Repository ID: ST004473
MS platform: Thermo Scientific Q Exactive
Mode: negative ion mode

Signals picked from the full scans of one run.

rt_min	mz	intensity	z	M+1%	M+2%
2.51	511.328	5.5e5	-	-	-
2.51	527.323	5.1e5	-	-	-
2.51	409.224	5.0e5	-	-	-
2.51	224.919	4.9e5	-	-	-
2.51	439.197	4.6e5	-	-	-
2.52	531.275	1.4e6	-	-	-
2.52	119.017	8.5e5	-	-	-
2.52	343.103	5.7e5	-	-	-
2.52	399.275	1.5e6	-	-	-
2.52	299.078	1.5e6	-	-	-
2.52	301.093	1.3e6	-	-	-
2.52	497.277	1.2e6	-	-	-
2.52	249.027	1.1e6	-	-	-
2.52	192.049	1.1e6	-	-	-
2.52	335.223	1.1e6	-	-	-
2.52	405.178	1.1e6	-	-	-
2.52	485.312	9.6e5	-	-	-
2.52	333.207	9.3e5	-	-	-
2.52	82.954	7.7e5	-	-	-
2.53	509.288	1.7e6	-	-	-
2.53	401.292	1.4e6	-	-	-
2.53	265.148	1.4e6	-	-	-
2.53	397.260	1.2e6	-	-	-
2.53	415.307	1.2e6	-	-	-
2.53	441.323	9.6e5	-	-	-
2.53	497.312	8.5e5	-	-	-
2.53	425.254	8.4e5	-	-	-
2.53	267.160	7.2e5	-	-	-
2.53	535.276	7.1e5	-	-	-
2.53	100.737	7.0e5	-	-	-
2.53	431.338	6.5e5	-	-	-
2.53	527.359	5.3e5	-	-	-
2.53	573.292	5.0e5	-	-	-
2.53	585.510	1.6e6	-	-	-
2.53	413.255	1.6e6	-	-	-
2.53	427.271	1.6e6	-	-	-
2.53	241.057	1.5e6	-	-	-
2.53	427.233	1.4e6	-	-	-
2.53	369.228	1.3e6	-	-	-
2.53	397.222	1.2e6	-	-	-
2.53	297.153	1.2e6	-	-	-
2.53	642.577	1.1e6	-	-	-
2.53	487.401	9.3e5	-	-	-
2.53	513.307	8.8e5	-	-	-
2.53	289.093	8.2e5	-	-	-
2.53	511.255	7.9e5	-	-	-
2.53	503.286	7.9e5	-	-	-
2.53	337.129	7.6e5	-	-	-
2.53	115.921	7.5e5	-	-	-
2.53	425.182	7.5e5	-	-	-
2.53	547.276	7.4e5	-	-	-
2.53	255.103	6.9e5	-	-	-
2.53	315.218	6.6e5	-	-	-
2.53	314.206	6.5e5	-	-	-
2.53	349.203	6.3e5	-	-	-
2.53	527.286	6.0e5	-	-	-
2.54	383.208	1.6e6	-	-	-
2.54	499.293	1.5e6	-	-	-
2.54	411.313	1.3e6	-	-	-
2.54	614.545	1.3e6	-	-	-
2.54	455.230	1.2e6	-	-	-
2.54	669.164	1.2e6	-	-	-
2.54	510.254	1.1e6	-	-	-
2.54	455.266	1.1e6	-	-	-
2.54	415.270	1.1e6	-	-	-
2.54	723.597	1.1e6	-	-	-
2.54	469.280	1.1e6	-	-	-
2.54	770.507	9.1e5	-	-	-
2.54	437.290	8.9e5	-	-	-
2.54	381.229	8.4e5	-	-	-
2.54	365.197	8.2e5	-	-	-
2.54	525.343	5.3e5	-	-	-
2.54	554.316	5.3e5	-	-	-
2.54	339.109	5.2e5	-	-	-
2.54	416.996	1.7e6	-	-	-
2.54	388.699	9.3e5	-	-	-
2.54	499.255	8.9e5	-	-	-
2.54	367.140	7.9e5	-	-	-
2.54	345.119	7.7e5	-	-	-
2.54	527.250	7.3e5	-	-	-
2.54	497.349	6.0e5	-	-	-
2.54	225.150	5.3e5	-	-	-
2.55	459.224	1.7e6	-	-	-
2.55	511.305	1.3e6	-	-	-
2.55	429.286	1.3e6	-	-	-
2.55	229.072	1.3e6	-	-	-
2.55	311.114	1.3e6	-	-	-
2.55	471.260	1.3e6	-	-	-
2.55	469.245	9.7e5	-	-	-
2.55	353.125	8.9e5	-	-	-
2.55	395.208	7.2e5	-	-	-
2.55	545.260	5.4e5	-	-	-
2.55	429.195	1.3e6	-	-	-
2.55	245.067	1.0e6	-	-	-
2.55	367.212	1.0e6	-	-	-
2.55	557.443	8.3e5	-	-	-
2.55	389.880	8.3e5	-	-	-
2.55	387.275	7.5e5	-	-	-
2.55	395.171	7.4e5	-	-	-
2.55	515.322	6.8e5	-	-	-
2.56	339.182	1.7e6	-	-	-
2.56	445.245	1.7e6	-	-	-
2.56	509.278	1.6e6	-	-	-
2.56	285.098	1.6e6	-	-	-
2.56	441.212	1.5e6	-	-	-
2.56	191.108	1.3e6	-	-	-
2.56	339.200	1.3e6	-	-	-
2.56	315.254	1.3e6	-	-	-
2.56	189.004	1.3e6	-	-	-
2.56	668.537	1.2e6	-	-	-
2.56	455.302	1.1e6	-	-	-
2.56	117.019	9.7e5	-	-	-
2.56	517.266	9.6e5	-	-	-
2.56	367.177	9.4e5	-	-	-
2.56	179.035	8.2e5	-	-	-
2.56	337.239	7.1e5	-	-	-
2.56	383.136	7.1e5	-	-	-
2.56	297.047	6.3e5	-	-	-
2.56	117.929	6.2e5	-	-	-
2.56	453.286	6.0e5	-	-	-
2.56	325.129	1.5e6	-	-	-
2.56	457.282	1.4e6	-	-	-
2.56	485.277	1.1e6	-	-	-
2.56	400.205	7.3e5	-	-	-
2.56	265.108	7.3e5	-	-	-
2.56	323.114	6.6e5	-	-	-
2.56	666.537	6.5e5	-	-	-
2.56	260.122	5.9e5	-	-	-
2.57	339.145	1.6e6	-	-	-
2.57	371.282	1.5e6	-	-	-
2.57	325.166	1.3e6	-	-	-
2.57	337.166	8.7e5	-	-	-
2.57	571.459	8.6e5	-	-	-
2.57	487.291	7.3e5	-	-	-
2.57	419.244	6.4e5	-	-	-
2.57	499.219	5.8e5	-	-	-
2.57	369.155	1.7e6	-	-	-
2.57	368.247	1.5e6	-	-	-
2.57	412.197	1.5e6	-	-	-
2.57	441.249	1.4e6	-	-	-
2.57	388.702	8.9e5	-	-	-
2.57	313.094	8.3e5	-	-	-
2.57	501.235	7.9e5	-	-	-
2.57	398.190	7.6e5	-	-	-
2.57	441.176	7.3e5	-	-	-
2.58	351.219	1.5e6	-	-	-
2.58	471.223	1.2e6	-	-	-
2.58	323.151	1.1e6	-	-	-
2.58	358.196	1.0e6	-	-	-
2.58	243.197	8.7e5	-	-	-
2.58	461.204	8.4e5	-	-	-
2.58	411.166	8.2e5	-	-	-
2.58	483.224	7.8e5	-	-	-
2.58	393.228	7.2e5	-	-	-
2.58	545.297	6.9e5	-	-	-
2.58	336.161	6.6e5	-	-	-
2.58	357.207	1.6e6	-	-	-
2.58	385.151	1.5e6	-	-	-
2.58	443.265	1.4e6	-	-	-
2.58	429.249	1.3e6	-	-	-
2.58	123.045	1.3e6	-	-	-
2.58	281.140	1.3e6	-	-	-
2.58	353.162	1.2e6	-	-	-
2.58	429.177	1.1e6	-	-	-
2.58	469.208	9.2e5	-	-	-
2.58	415.162	8.6e5	-	-	-
2.58	455.193	7.9e5	-	-	-
2.58	501.308	7.8e5	-	-	-
2.58	372.276	6.1e5	-	-	-
2.58	400.242	6.0e5	-	-	-
2.58	71.014	5.5e5	-	-	-
2.59	279.124	1.7e6	-	-	-
2.59	231.992	1.3e6	-	-	-
2.59	449.174	1.0e6	-	-	-
2.59	501.270	1.0e6	-	-	-
2.59	284.122	9.0e5	-	-	-
2.59	390.001	8.2e5	-	-	-
2.59	87.045	7.5e5	-	-	-
2.59	529.302	6.4e5	-	-	-
2.59	223.134	5.7e5	-	-	-
2.59	435.239	5.1e5	-	-	-
2.59	457.209	1.3e6	-	-	-
2.59	416.993	9.2e5	-	-	-
2.59	418.600	6.6e5	-	-	-
2.60	227.202	9.7e5	-	-	-
2.60	425.219	9.0e5	-	-	-
2.60	439.197	7.0e5	-	-	-
2.60	430.217	6.6e5	-	-	-
2.60	397.151	6.0e5	-	-	-
2.61	403.270	1.7e6	-	-	-
2.61	459.260	1.6e6	-	-	-
2.61	489.235	1.3e6	-	-	-
2.61	529.266	1.2e6	-	-	-
2.61	485.239	9.7e5	-	-	-
2.61	372.175	8.4e5	-	-	-
2.61	545.261	6.6e5	-	-	-
2.61	497.239	6.6e5	-	-	-
2.61	333.229	1.6e6	-	-	-
2.61	401.255	1.1e6	-	-	-
2.61	445.281	7.9e5	-	-	-
